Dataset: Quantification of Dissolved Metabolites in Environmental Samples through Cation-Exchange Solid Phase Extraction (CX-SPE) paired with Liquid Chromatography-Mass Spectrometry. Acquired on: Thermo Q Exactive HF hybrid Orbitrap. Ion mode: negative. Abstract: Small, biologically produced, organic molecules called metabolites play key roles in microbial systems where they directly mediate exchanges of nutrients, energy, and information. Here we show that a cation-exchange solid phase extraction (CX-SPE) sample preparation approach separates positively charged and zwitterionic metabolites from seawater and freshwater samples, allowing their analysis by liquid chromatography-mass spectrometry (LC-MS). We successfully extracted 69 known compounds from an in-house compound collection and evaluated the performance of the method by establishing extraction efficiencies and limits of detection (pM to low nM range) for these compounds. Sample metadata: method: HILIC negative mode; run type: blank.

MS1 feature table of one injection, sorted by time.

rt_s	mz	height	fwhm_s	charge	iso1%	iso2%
763	215.068	3.5e4	23	-	-	-
764	102.026	1.0e5	11	-	-	-
764	232.990	6.0e4	12	-	-	-
764	112.003	4.4e4	10	-	-	-
764	126.030	4.3e4	25	-	-	-
764	93.028	4.2e4	13	-	-	-
764	218.068	4.1e4	30	-	-	-
764	156.066	3.7e4	20	-	-	-
764	93.020	3.7e4	17	-	-	-
764	137.071	3.5e4	18	-	-	-
765	192.998	7.9e4	11	-	-	-
765	170.009	5.0e4	12	-	-	-
765	100.003	4.8e4	9	-	-	-
766	103.003	1.7e5	16	-	-	-
766	61.005	4.0e4	18	-	-	-
766	108.032	3.4e4	12	-	-	-
767	89.013	1.0e5	11	-	-	-
767	114.935	8.4e4	7	-	-	-
767	196.062	6.5e4	26	-	-	-
767	155.035	4.7e4	21	-	-	-
767	143.035	4.7e4	22	-	-	-
767	188.094	3.8e4	70	-	-	-
767	132.039	3.8e4	26	-	-	-
768	108.039	9.5e4	15	-	-	-
768	174.067	8.3e4	23	-	-	-
768	156.056	8.2e4	20	-	-	-
768	158.072	7.5e4	11	-	-	-
768	115.029	6.0e4	9	-	-	-
768	257.116	5.6e4	6	-	-	-
768	227.251	5.5e4	17	-	-	-
768	182.047	5.1e4	27	-	-	-
768	224.094	4.8e4	22	-	-	-
768	172.070	4.6e4	25	-	-	-
768	149.054	4.5e4	28	-	-	-
768	269.116	4.3e4	8	-	-	-
768	242.105	3.7e4	12	-	-	-
768	147.056	3.7e4	39	-	-	-
768	215.093	3.6e4	41	-	-	-
768	99.008	3.6e4	15	-	-	-
768	201.089	3.5e4	18	-	-	-
